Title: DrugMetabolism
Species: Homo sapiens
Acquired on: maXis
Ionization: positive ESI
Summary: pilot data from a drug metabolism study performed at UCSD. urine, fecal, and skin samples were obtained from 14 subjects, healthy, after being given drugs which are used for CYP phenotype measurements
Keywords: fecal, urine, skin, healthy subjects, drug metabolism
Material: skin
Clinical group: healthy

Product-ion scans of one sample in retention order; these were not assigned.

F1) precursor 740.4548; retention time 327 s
Major: m/z 740.451
Minor: m/z 133.082, 738.707, 89.056, 177.110, 221.137, 738.599, 737.423, 144.075, 188.105, 737.519, 166.090, 199.124, 254.139, 738.216, 734.459, 210.119, 87.037

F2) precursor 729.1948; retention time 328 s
Major: m/z 729.194
Moderate: m/z 133.083
Minor: m/z 177.112, 166.088, 168.106, 221.138, 89.055, 144.074, 188.103, 254.139, 727.486, 210.114, 169.192, 718.684, 726.961, 727.631, 199.120, 190.120

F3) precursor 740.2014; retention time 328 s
Major: m/z 740.201
Minor: m/z 188.102, 89.056, 309.277, 310.283, 177.110, 738.615, 737.508, 232.127, 133.085, 736.412, 166.089, 737.970, 738.487, 265.169, 737.402, 247.160, 727.421

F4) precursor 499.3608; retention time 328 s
Major: m/z 499.362
Minor: m/z 497.372, 313.278, 401.264, 497.314, 95.079, 455.357, 161.133, 331.189, 393.035, 497.831, 83.085, 122.059, 459.336, 496.370, 97.095, 307.243, 245.150

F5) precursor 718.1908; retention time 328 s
Major: m/z 718.189
Minor: m/z 133.084, 177.109, 89.055, 144.074, 715.461, 166.087, 716.450, 188.100, 254.140, 712.690, 287.172, 714.955, 210.117, 124.077, 692.880, 221.139, 337.103

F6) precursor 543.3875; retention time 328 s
Major: m/z 543.385
Moderate: m/z 541.406
Minor: m/z 541.340, 540.368, 540.422, 541.452, 491.310, 541.844, 541.215, 203.172, 217.139, 101.071, 168.126, 301.176, 165.130, 249.132, 423.746, 200.134

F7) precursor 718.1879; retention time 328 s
Major: m/z 718.185
Minor: m/z 133.081, 177.109, 232.127, 144.075, 89.056, 715.497, 716.485, 188.102, 715.970, 168.114, 199.131, 715.448, 210.115, 221.136, 716.436, 716.210, 337.106

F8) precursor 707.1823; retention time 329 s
Major: m/z 707.181
Minor: m/z 365.138, 133.085, 703.485, 166.089, 89.055, 177.111, 705.500, 117.086, 704.472, 705.389, 366.144, 419.237, 705.457, 124.077, 155.093, 701.689, 144.073

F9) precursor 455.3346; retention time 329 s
Major: m/z 455.334
Moderate: m/z 437.342
Minor: m/z 453.332, 453.288, 438.350, 237.106, 191.146, 201.159, 419.332, 435.334, 452.327, 131.063, 151.150, 110.058, 135.113, 413.259, 133.101, 147.103

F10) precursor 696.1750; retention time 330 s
Major: m/z 696.178, 692.370
Moderate: m/z 693.370, 166.088, 694.357
Minor: m/z 309.281, 144.074, 694.414, 89.055, 133.087, 177.109, 693.486, 693.820, 685.174, 134.085, 210.111, 188.100, 155.087

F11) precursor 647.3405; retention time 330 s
Major: m/z 647.340
Moderate: m/z 337.104
Minor: m/z 527.386, 645.447, 644.478, 133.083, 567.450, 221.136, 644.595, 89.055, 337.277, 144.073, 239.083, 338.102, 87.039, 243.150, 377.241, 189.104

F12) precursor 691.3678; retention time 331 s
Major: m/z 691.366
Minor: m/z 689.494, 687.499, 688.518, 571.416, 689.428, 133.084, 688.463, 652.141, 166.093, 261.118, 177.109, 689.162, 572.408, 678.423, 245.083, 670.420, 686.399

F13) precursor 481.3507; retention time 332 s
Major: m/z 481.351
Minor: m/z 479.329, 479.364, 478.396, 465.381, 125.092, 439.293, 263.068, 479.122, 464.370, 344.946, 478.213, 443.346, 189.107, 318.272, 463.395, 301.183, 476.380

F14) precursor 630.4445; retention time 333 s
Major: m/z 186.122, 117.088, 215.145
Moderate: m/z 244.165, 81.025, 627.416, 157.100, 233.173, 628.467, 505.341, 273.185, 313.201, 628.410, 124.078, 133.083, 628.509, 177.120, 447.294

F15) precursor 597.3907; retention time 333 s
Major: m/z 597.391
Minor: m/z 595.434, 595.345, 133.081, 595.495, 89.054, 283.175, 210.117, 177.107, 336.765, 595.559, 336.286, 325.257, 380.284, 419.727, 166.090, 594.337, 574.387

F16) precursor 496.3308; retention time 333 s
Major: m/z 496.329
Minor: m/z 441.219, 494.352, 494.560, 473.182, 479.709, 81.063, 421.333, 493.329, 220.136, 221.115, 193.120, 493.406, 399.288, 442.220, 411.211, 85.098, 373.223

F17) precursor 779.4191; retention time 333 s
Major: m/z 779.419
Minor: m/z 776.527, 775.552, 777.540, 133.084, 777.473, 124.074, 89.054, 221.138, 463.306, 775.474, 659.499, 775.830, 87.040, 597.523, 775.687, 472.340, 300.854

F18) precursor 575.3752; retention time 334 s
Major: m/z 575.377
Moderate: m/z 573.420
Minor: m/z 572.035, 337.102, 210.113, 572.361, 133.086, 221.140, 102.065, 99.053, 199.134, 259.148, 188.110, 405.366, 261.104, 501.312, 124.074, 177.119

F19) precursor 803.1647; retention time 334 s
Major: m/z 803.164
Moderate: m/z 799.499, 801.509, 721.508, 337.104, 799.571, 799.325, 801.175, 722.507, 800.487, 325.201, 798.996, 365.132, 747.158, 485.256, 721.571, 166.088, 118.084

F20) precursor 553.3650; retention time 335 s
Major: m/z 550.629, 553.365
Moderate: m/z 551.630
Minor: m/z 551.382

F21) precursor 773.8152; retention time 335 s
Major: m/z 773.814
Moderate: m/z 771.583, 596.524
Minor: m/z 771.532, 771.452, 663.436, 747.796, 770.447, 766.534, 191.099, 403.238, 461.316, 204.116, 743.497, 445.366, 535.422, 770.525, 599.122

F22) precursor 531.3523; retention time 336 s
Major: m/z 531.355
Moderate: m/z 487.378, 468.355, 529.394
Minor: m/z 179.101, 203.114, 475.298, 177.107, 528.376, 252.048, 361.214, 365.669, 175.143, 526.267, 249.103, 326.216, 412.338, 413.352

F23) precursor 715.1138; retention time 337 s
Major: m/z 715.115
Moderate: m/z 711.540, 713.461, 713.430, 711.390, 712.533, 337.096
Minor: m/z 711.452, 213.164, 254.142, 227.109, 686.043, 712.456, 712.800, 267.173, 461.272, 165.129, 471.328

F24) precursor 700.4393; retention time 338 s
Major: m/z 700.437, 337.103
Moderate: m/z 698.456, 698.530
Minor: m/z 697.464, 144.072, 697.441, 442.655, 133.080, 221.139, 349.903, 697.512, 682.600, 265.150, 697.570, 490.337, 663.679, 511.790

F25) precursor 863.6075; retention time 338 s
Major: m/z 863.606
Minor: m/z 861.582, 859.583, 861.519, 860.651, 859.523, 547.362, 549.359, 860.541, 338.909, 339.286, 861.261, 424.322, 248.315, 719.682, 365.114, 311.196, 451.242

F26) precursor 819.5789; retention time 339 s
Major: m/z 819.581
Minor: m/z 815.631, 817.540, 89.054, 816.634, 816.536, 370.343, 815.534, 321.164, 755.238, 756.634, 536.382, 798.594, 815.998, 817.108, 503.349, 660.419, 656.531

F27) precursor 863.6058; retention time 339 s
Major: m/z 863.607
Minor: m/z 861.585, 859.586, 861.545, 859.501, 860.596, 337.100, 594.270, 547.283, 834.289, 762.932, 861.763, 207.139, 715.515, 861.002, 105.054, 489.309, 819.182

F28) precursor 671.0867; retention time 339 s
Major: m/z 671.092
Moderate: m/z 667.454, 283.262, 669.470, 668.380, 667.796, 645.607, 609.369, 249.142, 662.882, 179.096, 366.135, 668.499, 137.007, 668.122, 594.104
Minor: m/z 642.506, 173.117

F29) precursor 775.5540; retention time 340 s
Major: m/z 775.554
Minor: m/z 773.493, 337.100, 771.604, 772.520, 773.994, 773.386, 773.039, 772.853, 303.201, 772.630, 133.083, 771.686, 255.134

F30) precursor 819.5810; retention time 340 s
Major: m/z 819.579
Minor: m/z 817.523, 121.097, 126.092, 352.319, 817.614, 816.565, 503.337, 343.184, 800.975, 139.140, 479.229, 816.990, 365.134, 433.348, 648.323, 815.598, 816.470

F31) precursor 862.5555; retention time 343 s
Major: m/z 862.556
Minor: m/z 860.580, 860.074, 859.640, 859.579, 89.054, 377.186, 858.583, 853.063, 133.082, 547.395, 221.138, 858.631, 232.129, 853.551, 406.328, 199.122, 558.399

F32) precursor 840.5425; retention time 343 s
Major: m/z 840.542
Minor: m/z 838.065, 838.568, 133.083, 177.111, 836.579, 89.056, 232.128, 837.570, 254.140, 117.087, 829.546, 188.097, 337.112, 87.038, 314.247, 521.386, 837.523

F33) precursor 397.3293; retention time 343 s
Major: m/z 397.330
Minor: m/z 337.100, 395.361, 213.162, 93.065, 125.125, 132.099, 311.232, 159.112, 308.246, 351.172, 163.074, 189.115, 222.118, 242.191, 358.234, 175.150, 247.241

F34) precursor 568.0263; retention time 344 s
Major: m/z 568.024
Minor: m/z 166.087, 565.397, 89.052, 210.116, 188.104, 175.095, 564.614, 561.028, 402.789, 565.245, 167.106, 503.386, 133.085, 205.185, 565.560, 257.825, 207.135

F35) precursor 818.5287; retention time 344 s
Major: m/z 818.529
Minor: m/z 816.554, 816.054, 177.111, 808.015, 133.086, 166.090, 505.340, 221.139, 815.539, 232.129, 786.016, 807.541, 89.052, 814.311, 155.096, 210.115, 254.137

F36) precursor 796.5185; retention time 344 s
Major: m/z 796.516
Minor: m/z 794.037, 794.537, 133.083, 177.109, 89.055, 792.547, 232.132, 188.101, 117.087, 337.103, 341.348, 221.138, 265.164, 199.124, 309.184, 459.324

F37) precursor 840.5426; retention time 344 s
Major: m/z 840.543
Minor: m/z 796.520, 838.550, 133.082, 797.007, 838.080, 460.328, 837.536, 807.544, 837.583, 837.632, 753.007, 838.044, 838.715, 117.088, 836.636, 373.182, 377.207

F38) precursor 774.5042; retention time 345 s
Major: m/z 774.503
Minor: m/z 772.022, 772.528, 89.055, 133.083, 459.327, 177.110, 221.136, 763.522

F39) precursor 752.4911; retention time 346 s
Major: m/z 752.489
Minor: m/z 750.011, 750.514, 133.082, 177.111, 89.055, 221.135, 243.151, 741.500, 144.074, 265.168, 742.009, 188.099

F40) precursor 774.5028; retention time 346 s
Major: m/z 774.502
Minor: m/z 772.022, 772.525, 133.082, 177.113, 89.056, 166.087, 741.499, 210.114, 742.000, 144.073, 188.102, 232.127, 298.167, 336.254, 337.104

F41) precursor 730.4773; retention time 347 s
Major: m/z 730.477
Minor: m/z 727.998, 728.498, 133.083, 177.111, 89.055, 221.138, 719.487, 719.982, 117.087, 199.124

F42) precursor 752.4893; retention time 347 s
Major: m/z 752.489
Minor: m/z 750.011, 750.512, 133.083, 719.987, 89.055, 188.100, 719.478, 177.108, 144.072, 166.087

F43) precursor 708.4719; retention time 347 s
Major: m/z 708.464
Minor: m/z 705.987, 706.485, 133.082, 177.110, 89.055, 221.139, 199.124, 265.163, 210.116, 697.474, 243.153, 166.088, 309.194

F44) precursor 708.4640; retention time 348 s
Major: m/z 708.463
Minor: m/z 705.985, 706.487, 133.083, 177.111, 221.138, 89.054, 697.971, 697.470, 243.150, 188.103, 698.474

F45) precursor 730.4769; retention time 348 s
Major: m/z 730.476
Minor: m/z 728.501, 727.999, 89.054, 133.083, 697.471, 719.486, 177.110, 719.988, 117.087, 166.086, 144.072

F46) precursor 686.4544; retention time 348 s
Major: m/z 686.449
Minor: m/z 683.973, 133.082, 684.472, 177.109, 89.055, 221.138, 199.123, 243.151, 265.163, 155.095, 117.087, 675.459, 124.077

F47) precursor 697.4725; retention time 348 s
Major: m/z 133.083, 89.055, 694.438, 694.943, 188.103, 166.088, 697.473, 177.109, 695.441
Moderate: m/z 232.130, 254.139, 358.269, 210.114, 336.258, 144.074, 571.824, 402.297, 693.927

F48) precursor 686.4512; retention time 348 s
Major: m/z 686.450
Minor: m/z 683.973, 684.472, 133.082, 177.110, 89.054, 221.137, 675.457, 243.151, 199.125, 675.961

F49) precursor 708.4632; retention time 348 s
Major: m/z 708.463
Minor: m/z 705.985, 706.488, 133.083, 89.055, 177.110, 365.134, 166.089, 697.974, 221.136, 675.460, 697.477, 298.170, 675.967, 85.096

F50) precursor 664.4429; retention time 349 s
Major: m/z 664.437
Minor: m/z 133.082, 177.110, 661.957, 662.463, 89.055, 221.136, 155.097, 243.151, 653.447, 199.126, 166.088, 341.339, 653.943, 265.164, 102.062, 85.095

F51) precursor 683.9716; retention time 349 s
Major: m/z 683.971
Moderate: m/z 177.111, 133.082, 675.457, 89.056, 221.135, 675.957, 144.074, 653.950
Minor: m/z 341.342, 681.495, 676.461, 265.162, 166.088, 188.103, 654.453, 232.127, 210.114

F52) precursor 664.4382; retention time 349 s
Major: m/z 664.437
Minor: m/z 661.959, 662.460, 177.111, 133.082, 89.055, 653.446, 221.138, 653.947, 199.125

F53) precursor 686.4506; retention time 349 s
Major: m/z 686.450
Minor: m/z 683.972, 684.473, 89.054, 653.954, 133.083, 186.122, 177.111, 675.457, 653.440, 675.960, 166.088, 221.140, 188.102, 117.086, 385.367, 210.118, 115.073

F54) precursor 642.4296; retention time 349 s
Major: m/z 642.424
Minor: m/z 133.084, 177.110, 89.054, 639.947, 640.451, 221.137, 155.097, 243.151, 199.124, 166.087, 631.434, 265.165, 631.935, 188.099, 341.341, 146.091

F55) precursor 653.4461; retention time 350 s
Major: m/z 337.105, 89.054, 133.082, 188.102, 653.445, 177.110, 650.411, 210.115
Moderate: m/z 232.129, 144.073, 166.089, 650.917, 254.141, 276.156, 527.308, 336.257, 341.341, 221.136

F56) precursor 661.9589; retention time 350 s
Major: m/z 661.960
Moderate: m/z 177.111, 133.082, 89.054, 653.444, 221.137, 653.947, 166.087, 199.124, 144.073, 377.219, 380.282, 254.142, 631.439
Minor: m/z 631.933, 87.038, 117.088, 654.458

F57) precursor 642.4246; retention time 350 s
Major: m/z 642.424
Minor: m/z 639.945, 640.447, 133.082, 177.110, 631.432, 221.136, 89.055, 631.934, 243.151, 199.122, 188.100

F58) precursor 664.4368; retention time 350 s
Major: m/z 664.437
Minor: m/z 661.958, 662.458, 133.083, 89.055, 177.109, 631.938, 653.445, 631.431, 188.101, 166.088, 276.156, 144.073, 653.949, 221.137

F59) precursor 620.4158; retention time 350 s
Major: m/z 620.411
Minor: m/z 133.083, 177.110, 89.055, 540.006, 617.933, 221.137, 618.434, 477.990, 199.125, 558.019, 609.420, 155.097, 146.091, 243.149, 265.163, 475.995, 609.922

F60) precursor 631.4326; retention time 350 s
Major: m/z 133.082, 89.054, 177.111, 188.101, 166.087, 631.435
Moderate: m/z 232.129, 628.399, 144.074, 505.294, 221.138, 254.143, 210.115, 628.902, 377.215, 276.155, 629.401, 314.241

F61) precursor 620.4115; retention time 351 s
Major: m/z 620.411
Minor: m/z 617.935, 618.435, 133.083, 177.111, 540.005, 89.055, 609.421, 609.920, 221.137, 199.125

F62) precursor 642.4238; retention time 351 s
Major: m/z 642.424
Minor: m/z 639.947, 640.449, 133.082, 609.421, 144.074, 166.087, 89.054, 254.143, 631.430, 188.101, 177.111, 609.926, 232.126, 210.115, 631.942, 117.087, 358.269

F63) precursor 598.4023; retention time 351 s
Major: m/z 598.398
Minor: m/z 177.110, 133.083, 89.055, 595.922, 199.124, 221.138, 596.423, 155.096, 587.405, 587.911, 243.151, 265.165, 85.097

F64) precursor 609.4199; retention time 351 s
Major: m/z 133.083, 89.055, 188.101, 232.127, 177.111, 166.087
Moderate: m/z 609.418, 210.114, 144.075, 254.142, 606.382, 483.280, 221.135, 276.156, 483.786, 333.189, 341.346, 298.169

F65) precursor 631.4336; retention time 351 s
Major: m/z 628.397, 133.081
Moderate: m/z 89.053, 628.894, 598.898, 631.436, 629.402, 627.887, 166.090, 177.109, 615.367, 144.073, 358.263, 505.292, 188.098, 599.393, 615.870, 421.241

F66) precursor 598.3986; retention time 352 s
Major: m/z 598.398
Minor: m/z 595.921, 596.423, 89.055, 177.111, 133.083, 587.407, 587.910, 199.124, 221.137

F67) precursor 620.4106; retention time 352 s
Major: m/z 620.411
Minor: m/z 540.005, 617.931, 558.017, 618.437, 89.054, 133.083, 477.989, 177.110, 144.075, 587.409, 393.971, 609.420, 475.993, 166.088, 188.098, 210.115, 413.978

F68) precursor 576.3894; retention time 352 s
Major: m/z 576.385
Minor: m/z 133.083, 177.110, 89.055, 221.137, 199.123, 574.410, 573.907, 155.096, 565.397, 243.150, 565.897, 265.164, 124.078, 85.095, 146.091

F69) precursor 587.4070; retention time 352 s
Major: m/z 89.055, 166.088, 133.083, 177.110, 188.102, 210.116
Moderate: m/z 144.075, 254.143, 232.129, 584.369, 587.409, 276.156, 377.215, 584.872, 221.138, 461.264, 421.238, 336.256

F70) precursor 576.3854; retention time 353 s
Major: m/z 576.385
Minor: m/z 133.083, 573.909, 89.055, 177.111, 574.410, 565.394, 565.896, 188.102, 221.137, 155.097, 166.089, 199.125

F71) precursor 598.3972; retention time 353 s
Major: m/z 598.398
Minor: m/z 595.923, 565.394, 133.083, 596.419, 188.102, 89.055, 210.115, 144.074, 587.406, 177.110, 166.088, 276.155, 587.914, 254.141, 336.257, 461.267, 221.137

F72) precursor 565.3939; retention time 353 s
Major: m/z 89.054, 133.082, 188.101, 166.088, 210.114, 177.110, 144.074
Moderate: m/z 232.129, 276.156, 85.096, 254.140, 439.251, 565.391, 221.138, 377.213, 336.257, 314.245, 358.270

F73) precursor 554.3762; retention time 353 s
Major: m/z 554.372
Minor: m/z 133.082, 177.111, 89.055, 221.137, 199.124, 155.096, 551.633, 124.077, 551.892, 543.382, 552.395, 543.881, 243.150, 417.238, 166.088, 210.118

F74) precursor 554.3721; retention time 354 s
Major: m/z 554.372
Minor: m/z 133.083, 177.109, 89.055, 543.379, 552.395, 543.881, 551.895, 551.634, 199.125, 155.097, 221.138
